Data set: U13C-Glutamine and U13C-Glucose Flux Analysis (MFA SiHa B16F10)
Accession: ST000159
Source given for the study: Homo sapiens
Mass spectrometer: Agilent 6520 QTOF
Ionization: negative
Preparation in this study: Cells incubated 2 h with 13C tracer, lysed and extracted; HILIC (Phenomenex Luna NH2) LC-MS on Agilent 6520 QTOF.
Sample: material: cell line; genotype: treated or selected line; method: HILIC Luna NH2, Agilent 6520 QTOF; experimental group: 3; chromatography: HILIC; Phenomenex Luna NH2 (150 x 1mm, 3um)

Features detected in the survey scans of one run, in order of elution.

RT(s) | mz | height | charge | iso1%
975 | 597.065 | 1.6e3 | - | -
975 | 533.079 | 1.4e3 | - | -
975 | 344.032 | 1.4e3 | - | -
976 | 631.010 | 3.6e3 | - | -
976 | 463.038 | 3.4e3 | - | -
976 | 664.118 | 2.4e3 | - | -
976 | 303.038 | 2.1e3 | - | -
976 | 620.113 | 1.9e3 | - | -
976 | 603.006 | 1.6e3 | - | -
976 | 449.065 | 1.4e3 | - | -
976 | 330.883 | 1.4e3 | - | -
976 | 300.050 | 1.4e3 | - | -
976 | 536.062 | 1.3e3 | - | -
976 | 111.021 | 1.2e3 | - | -
977 | 610.078 | 3.7e3 | - | -
977 | 616.109 | 3.5e3 | - | -
977 | 618.124 | 2.7e3 | - | -
977 | 316.974 | 2.7e3 | - | -
977 | 285.098 | 2.4e3 | - | -
977 | 353.055 | 2.2e3 | - | -
977 | 535.042 | 2.2e3 | - | -
977 | 315.970 | 2.0e3 | - | -
977 | 464.048 | 1.4e3 | - | -
977 | 621.122 | 1.4e3 | - | -
977 | 382.097 | 1.2e3 | - | -
977 | 389.979 | 1.1e3 | - | -
977 | 255.964 | 1.1e3 | - | -
978 | 333.093 | 3.7e3 | - | -
978 | 171.007 | 3.7e3 | - | -
978 | 304.060 | 2.2e3 | - | -
978 | 529.054 | 1.5e3 | - | -
978 | 590.040 | 1.5e3 | - | -
978 | 366.997 | 1.2e3 | - | -
978 | 706.996 | 1.2e3 | - | -
979 | 287.540 | 2.1e3 | - | -
979 | 289.042 | 2.1e3 | - | -
979 | 459.040 | 2.0e3 | - | -
979 | 294.891 | 1.8e3 | - | -
979 | 293.962 | 1.7e3 | - | -
979 | 312.992 | 1.7e3 | - | -
979 | 705.993 | 1.3e3 | - | -
979 | 713.001 | 1.1e3 | - | -
980 | 330.977 | 1.6e3 | - | -
980 | 220.890 | 1.4e3 | - | -
980 | 728.976 | 1.4e3 | - | -
980 | 448.065 | 1.4e3 | - | -
980 | 271.985 | 1.2e3 | - | -
980 | 646.989 | 1.2e3 | - | -
981 | 691.018 | 1.8e3 | - | -
981 | 652.046 | 1.4e3 | - | -
981 | 238.900 | 1.3e3 | - | -
981 | 300.044 | 1.3e3 | - | -
981 | 265.144 | 1.2e3 | - | -
982 | 156.947 | 3.5e3 | - | -
982 | 234.029 | 3.5e3 | - | -
982 | 388.053 | 2.1e3 | - | -
982 | 440.875 | 1.7e3 | - | -
982 | 545.030 | 1.5e3 | - | -
982 | 259.923 | 1.1e3 | - | -
982 | 449.060 | 1.1e3 | - | -
983 | 314.891 | 2.4e3 | - | -
983 | 255.234 | 1.5e3 | - | -
983 | 356.993 | 1.5e3 | - | -
983 | 349.053 | 1.4e3 | - | -
983 | 312.988 | 1.3e3 | - | -
983 | 296.919 | 1.1e3 | - | -
984 | 404.044 | 3.7e3 | - | -
984 | 348.905 | 2.7e3 | - | -
984 | 431.062 | 1.6e3 | - | -
985 | 214.923 | 2.4e3 | - | -
985 | 253.015 | 2.2e3 | - | -
985 | 253.914 | 1.9e3 | - | -
985 | 294.887 | 1.9e3 | - | -
986 | 236.911 | 2.9e3 | - | -
986 | 335.901 | 2.7e3 | - | -
986 | 291.021 | 2.3e3 | - | -
986 | 374.862 | 1.7e3 | - | -
986 | 260.877 | 1.5e3 | - | -
986 | 275.893 | 1.5e3 | - | -
986 | 257.928 | 1.2e3 | - | -
986 | 260.912 | 1.1e3 | - | -
987 | 348.899 | 2.4e3 | - | -
987 | 276.851 | 2.3e3 | - | -
987 | 363.008 | 1.8e3 | - | -
987 | 296.059 | 1.8e3 | - | -
987 | 384.994 | 1.5e3 | - | -
987 | 220.893 | 1.5e3 | - | -
988 | 330.877 | 3.6e3 | - | -
988 | 366.928 | 2.9e3 | 1 | 34
988 | 308.881 | 2.6e3 | - | -
988 | 193.052 | 1.4e3 | - | -
989 | 198.957 | 2.7e3 | - | -
989 | 294.893 | 2.5e3 | - | -
989 | 287.955 | 2.2e3 | - | -
989 | 436.969 | 1.7e3 | - | -
989 | 420.993 | 1.7e3 | - | -
990 | 188.961 | 3.5e3 | - | -
990 | 390.831 | 2.7e3 | - | -
990 | 420.997 | 1.9e3 | - | -
990 | 257.926 | 1.3e3 | - | -
990 | 422.955 | 1.2e3 | - | -
990 | 412.825 | 1.1e3 | - | -
990 | 283.266 | 1.1e3 | - | -
991 | 266.942 | 3.1e3 | - | -
991 | 401.003 | 2.0e3 | - | -
991 | 322.048 | 1.9e3 | - | -
991 | 238.893 | 1.6e3 | - | -
991 | 338.064 | 1.6e3 | - | -
991 | 212.910 | 1.5e3 | - | -
991 | 343.016 | 1.4e3 | - | -
991 | 424.032 | 1.3e3 | - | -
991 | 485.013 | 1.2e3 | - | -
991 | 373.099 | 1.2e3 | - | -
991 | 157.123 | 1.1e3 | - | -
992 | 352.855 | 3.1e3 | - | -
992 | 386.034 | 1.8e3 | - | -
992 | 482.103 | 1.7e3 | - | -
992 | 327.960 | 1.6e3 | - | -
992 | 192.068 | 1.4e3 | - | -
992 | 397.866 | 1.2e3 | - | -
992 | 326.907 | 1.2e3 | - | -
992 | 398.861 | 1.2e3 | - | -
993 | 354.046 | 3.4e3 | - | -
993 | 351.074 | 2.3e3 | - | -
993 | 122.027 | 1.6e3 | - | -
993 | 332.868 | 1.4e3 | - | -
993 | 88.990 | 1.3e3 | - | -
993 | 166.017 | 1.2e3 | - | -
994 | 236.026 | 1.8e3 | - | -
994 | 401.074 | 1.6e3 | - | -
994 | 196.915 | 1.6e3 | - | -
994 | 344.032 | 1.5e3 | - | -
994 | 346.840 | 1.4e3 | - | -
994 | 395.867 | 1.1e3 | - | -
995 | 145.017 | 1.8e3 | - | -
995 | 177.037 | 1.7e3 | - | -
995 | 330.054 | 1.4e3 | - | -
995 | 264.026 | 1.1e3 | - | -
996 | 270.934 | 2.9e3 | 1 | 23
996 | 233.043 | 1.6e3 | - | -
997 | 121.031 | 3.2e3 | - | -
997 | 249.020 | 1.6e3 | - | -
998 | 474.840 | 1.2e3 | - | -
1000 | 214.914 | 2.7e3 | - | -
1000 | 165.021 | 2.6e3 | - | -
1000 | 368.035 | 1.1e3 | - | -
1001 | 238.880 | 2.5e3 | - | -
1001 | 271.099 | 1.9e3 | - | -
1001 | 248.873 | 1.8e3 | - | -
1001 | 416.270 | 1.6e3 | - | -
1002 | 254.961 | 3.5e3 | - | -
1002 | 254.901 | 2.4e3 | - | -
1002 | 259.923 | 1.2e3 | - | -
1003 | 204.915 | 3.5e3 | - | -
1003 | 253.021 | 2.5e3 | - | -
1003 | 208.074 | 1.4e3 | - | -
1003 | 275.105 | 1.4e3 | - | -
1003 | 230.862 | 1.2e3 | - | -
1003 | 162.894 | 1.1e3 | - | -
1004 | 112.939 | 2.6e3 | - | -
1004 | 237.872 | 2.2e3 | - | -
1004 | 233.047 | 2.2e3 | - | -
1004 | 242.872 | 1.7e3 | - | -
1004 | 193.056 | 1.6e3 | - | -
1005 | 237.875 | 2.3e3 | - | -
1005 | 239.873 | 1.5e3 | - | -
1005 | 311.901 | 1.2e3 | - | -
1005 | 433.290 | 1.2e3 | - | -
1006 | 240.874 | 3.4e3 | - | -
1006 | 236.871 | 2.2e3 | - | -
1006 | 249.024 | 2.2e3 | - | -
1006 | 192.953 | 2.0e3 | - | -
1007 | 270.931 | 2.8e3 | - | -
1007 | 405.159 | 1.1e3 | 1 | 44
1007 | 473.287 | 1.1e3 | - | -
1008 | 174.060 | 2.3e3 | - | -
1008 | 188.904 | 2.0e3 | - | -
1008 | 354.852 | 1.1e3 | - | -
1008 | 615.147 | 1.1e3 | - | -
1009 | 176.931 | 3.0e3 | - | -
1009 | 208.071 | 1.5e3 | - | -
1009 | 257.929 | 1.3e3 | - | -
1010 | 212.913 | 2.4e3 | - | -
1010 | 188.936 | 1.7e3 | - | -
1011 | 293.894 | 2.1e3 | - | -
1011 | 247.045 | 1.9e3 | - | -
1012 | 271.101 | 1.9e3 | - | -
1012 | 192.071 | 1.5e3 | - | -
1012 | 249.028 | 1.5e3 | - | -
1013 | 687.057 | 1.6e3 | - | -
1013 | 193.058 | 1.5e3 | - | -
1014 | 709.039 | 1.8e3 | - | -
1015 | 671.084 | 3.3e3 | - | -
1015 | 651.102 | 2.5e3 | 1 | 40
1016 | 655.110 | 2.1e3 | - | -
1016 | 673.083 | 1.3e3 | - | -
1016 | 194.052 | 1.1e3 | - | -
1017 | 254.958 | 3.0e3 | - | -
1017 | 265.036 | 1.4e3 | - | -
1017 | 368.837 | 1.2e3 | - | -
1017 | 240.881 | 1.2e3 | - | -
1018 | 693.065 | 1.6e3 | 1 | 44
1018 | 198.963 | 1.3e3 | - | -
1019 | 195.035 | 2.1e3 | - | -
1019 | 650.103 | 2.0e3 | - | -
1019 | 672.086 | 1.2e3 | - | -
1020 | 635.130 | 2.3e3 | 1 | 38
1020 | 306.572 | 1.3e3 | - | -
1020 | 338.050 | 1.3e3 | - | -
1020 | 276.885 | 1.3e3 | - | -
1020 | 344.030 | 1.2e3 | - | -
1021 | 272.090 | 3.7e3 | - | -
1021 | 634.130 | 2.4e3 | - | -
1021 | 271.097 | 1.6e3 | - | -
1021 | 450.815 | 1.4e3 | - | -
1022 | 573.116 | 2.9e3 | 1 | 28
1022 | 177.034 | 1.8e3 | - | -
1022 | 474.835 | 1.5e3 | - | -
1022 | 178.981 | 1.3e3 | - | -
1022 | 157.125 | 1.2e3 | - | -
1023 | 370.021 | 2.9e3 | - | -
1023 | 208.936 | 2.3e3 | - | -
1023 | 354.850 | 2.1e3 | - | -
1023 | 316.870 | 1.5e3 | - | -
1023 | 118.954 | 1.3e3 | - | -
1023 | 430.815 | 1.2e3 | - | -
1024 | 293.893 | 2.3e3 | - | -
1024 | 253.018 | 1.8e3 | - | -
1024 | 806.991 | 1.4e3 | - | -
1024 | 134.930 | 1.1e3 | - | -
1024 | 331.900 | 1.1e3 | - | -
1025 | 291.031 | 3.0e3 | - | -
1025 | 198.919 | 2.3e3 | - | -
1025 | 230.913 | 1.8e3 | - | -
1025 | 398.855 | 1.8e3 | - | -
1025 | 410.814 | 1.8e3 | - | -
1025 | 397.864 | 1.6e3 | - | -
1025 | 476.827 | 1.3e3 | - | -
1025 | 514.946 | 1.3e3 | - | -
1025 | 356.868 | 1.2e3 | - | -
1026 | 96.971 | 2.8e3 | - | -
1026 | 436.971 | 2.8e3 | 1 | 25
1026 | 291.033 | 2.7e3 | - | -
1026 | 296.876 | 2.0e3 | - | -
1026 | 309.085 | 1.5e3 | - | -
1026 | 376.848 | 1.3e3 | - | -
1027 | 214.929 | 3.6e3 | - | -
1027 | 334.872 | 3.4e3 | - | -
1027 | 236.907 | 2.9e3 | - | -
1027 | 254.910 | 2.7e3 | - | -
1027 | 392.835 | 2.2e3 | - | -
1027 | 432.822 | 1.9e3 | - | -
1027 | 394.839 | 1.6e3 | - | -
1027 | 395.863 | 1.1e3 | - | -
1028 | 372.857 | 3.6e3 | - | -
1028 | 78.961 | 3.3e3 | - | -
1028 | 412.824 | 2.2e3 | - | -
1028 | 235.914 | 2.2e3 | - | -
1028 | 374.849 | 2.0e3 | - | -
1028 | 450.826 | 1.6e3 | - | -
1028 | 408.878 | 1.6e3 | - | -
1028 | 253.924 | 1.5e3 | - | -
1029 | 370.864 | 3.0e3 | - | -
1029 | 354.854 | 2.3e3 | - | -
1029 | 414.873 | 1.2e3 | - | -
1030 | 235.917 | 2.5e3 | - | -
1030 | 195.034 | 1.8e3 | - | -
1030 | 430.819 | 1.2e3 | - | -
1030 | 966.999 | 1.2e3 | - | -
1031 | 276.885 | 1.7e3 | - | -
1031 | 288.911 | 1.7e3 | - | -
1031 | 348.843 | 1.5e3 | - | -
1032 | 290.880 | 2.2e3 | - | -
1032 | 115.052 | 1.2e3 | - | -
1033 | 275.099 | 2.2e3 | - | -
1033 | 260.914 | 1.1e3 | - | -
1034 | 408.807 | 1.6e3 | - | -
1034 | 368.833 | 1.6e3 | - | -
1034 | 328.836 | 1.4e3 | - | -
1035 | 370.858 | 2.7e3 | - | -
1035 | 332.855 | 2.7e3 | - | -
1035 | 261.074 | 2.0e3 | - | -
1035 | 229.050 | 1.6e3 | - | -
1036 | 214.923 | 2.8e3 | - | -
1036 | 310.832 | 2.0e3 | - | -
1036 | 406.813 | 1.2e3 | - | -
1036 | 364.889 | 1.2e3 | - | -
1036 | 346.848 | 1.1e3 | - | -
1038 | 274.883 | 3.4e3 | - | -
1038 | 176.932 | 3.2e3 | - | -
1038 | 432.815 | 1.1e3 | - | -
1040 | 275.104 | 1.5e3 | - | -
1040 | 134.934 | 1.2e3 | - | -
1042 | 348.851 | 1.5e3 | - | -
1042 | 290.879 | 1.5e3 | - | -
1043 | 176.897 | 3.4e3 | - | -
1043 | 249.026 | 1.6e3 | - | -
1043 | 440.870 | 1.1e3 | - | -
1044 | 212.910 | 3.4e3 | - | -
1044 | 150.943 | 1.9e3 | - | -
1044 | 273.882 | 1.9e3 | - | -
1045 | 177.040 | 1.9e3 | - | -
1045 | 233.046 | 1.6e3 | - | -
1046 | 332.860 | 2.3e3 | - | -
1046 | 230.861 | 1.8e3 | - | -
1046 | 362.055 | 1.6e3 | - | -
1046 | 806.989 | 1.2e3 | - | -
1048 | 254.898 | 2.4e3 | - | -
1049 | 204.915 | 3.6e3 | - | -
1049 | 330.896 | 2.6e3 | - | -
1049 | 335.904 | 2.3e3 | - | -
1050 | 233.051 | 1.9e3 | - | -
1051 | 275.108 | 1.5e3 | - | -
1051 | 308.885 | 1.3e3 | - | -
1052 | 157.125 | 1.1e3 | - | -
1053 | 312.873 | 1.5e3 | - | -
1054 | 253.021 | 2.3e3 | - | -
1054 | 289.065 | 1.5e3 | - | -
1054 | 195.032 | 1.3e3 | - | -
1055 | 254.960 | 2.7e3 | - | -
1055 | 254.894 | 2.6e3 | - | -
1055 | 249.021 | 1.9e3 | - | -
1055 | 354.847 | 1.2e3 | - | -
1055 | 473.288 | 1.1e3 | - | -
1056 | 196.995 | 2.6e3 | - | -
1056 | 344.033 | 1.5e3 | - | -
1056 | 312.986 | 1.2e3 | - | -
1057 | 211.075 | 1.1e3 | - | -
1059 | 308.835 | 2.5e3 | - | -
1059 | 260.880 | 1.2e3 | - | -
1061 | 253.023 | 2.9e3 | 1 | 22
1061 | 249.025 | 1.9e3 | - | -
1061 | 271.098 | 1.8e3 | - | -
1061 | 230.911 | 1.3e3 | - | -
1061 | 216.921 | 1.2e3 | - | -
1062 | 176.932 | 3.1e3 | - | -
1062 | 174.060 | 2.3e3 | - | -
1062 | 326.849 | 1.1e3 | - | -
1062 | 475.302 | 1.1e3 | - | -
1063 | 198.960 | 1.1e3 | - | -
1064 | 330.887 | 2.5e3 | - | -
1064 | 208.073 | 1.4e3 | - | -
1064 | 256.959 | 1.1e3 | - | -
1066 | 293.890 | 2.5e3 | - | -
1066 | 140.939 | 1.3e3 | - | -
1067 | 230.861 | 3.0e3 | - | -
1068 | 352.858 | 2.9e3 | - | -
1068 | 247.047 | 1.5e3 | - | -
1069 | 233.046 | 1.9e3 | - | -
1069 | 432.264 | 1.2e3 | - | -
1070 | 422.092 | 1.4e3 | - | -
1071 | 335.904 | 2.5e3 | - | -
1071 | 312.990 | 1.6e3 | - | -
1071 | 193.905 | 1.3e3 | - | -
1071 | 412.827 | 1.3e3 | - | -
1072 | 196.916 | 2.4e3 | - | -
1072 | 211.916 | 2.0e3 | - | -
1072 | 271.882 | 1.9e3 | - | -
1072 | 146.030 | 1.5e3 | - | -
1072 | 252.863 | 1.2e3 | - | -
1073 | 312.881 | 1.3e3 | - | -
1073 | 447.273 | 1.1e3 | - | -
1074 | 263.009 | 3.7e3 | - | -
1074 | 370.860 | 2.7e3 | - | -
1074 | 332.867 | 2.0e3 | - | -
1074 | 348.843 | 1.9e3 | - | -
1074 | 177.038 | 1.8e3 | - | -
1074 | 270.997 | 1.2e3 | - | -
1074 | 983.001 | 1.1e3 | - | -
1074 | 880.023 | 1.1e3 | - | -
1075 | 260.882 | 1.4e3 | - | -
1075 | 325.022 | 1.1e3 | - | -
1076 | 308.882 | 1.5e3 | - | -
1076 | 259.924 | 1.5e3 | - | -
1076 | 430.820 | 1.3e3 | - | -
1076 | 317.966 | 1.2e3 | - | -
1076 | 326.846 | 1.2e3 | - | -
1077 | 330.847 | 1.9e3 | - | -
1078 | 211.078 | 1.4e3 | - | -
1078 | 350.850 | 1.1e3 | - | -
1078 | 404.233 | 1.1e3 | - | -
1079 | 333.941 | 1.8e3 | - | -
1080 | 352.860 | 3.0e3 | 1 | 24
1080 | 134.974 | 2.1e3 | - | -
1080 | 276.865 | 1.6e3 | - | -
1081 | 255.235 | 1.2e3 | - | -
1081 | 368.853 | 1.2e3 | - | -
1082 | 190.901 | 1.9e3 | - | -
1082 | 742.070 | 1.4e3 | 1 | 28
1082 | 412.822 | 1.3e3 | - | -
1083 | 402.996 | 1.4e3 | - | -
1083 | 250.875 | 1.3e3 | - | -
1084 | 579.028 | 1.6e3 | - | -
1084 | 368.806 | 1.5e3 | - | -
1084 | 585.048 | 1.1e3 | - | -
1085 | 252.867 | 1.3e3 | - | -
1086 | 204.918 | 3.0e3 | - | -
1086 | 254.895 | 3.0e3 | - | -
1086 | 332.864 | 1.8e3 | - | -
1086 | 374.857 | 1.5e3 | - | -
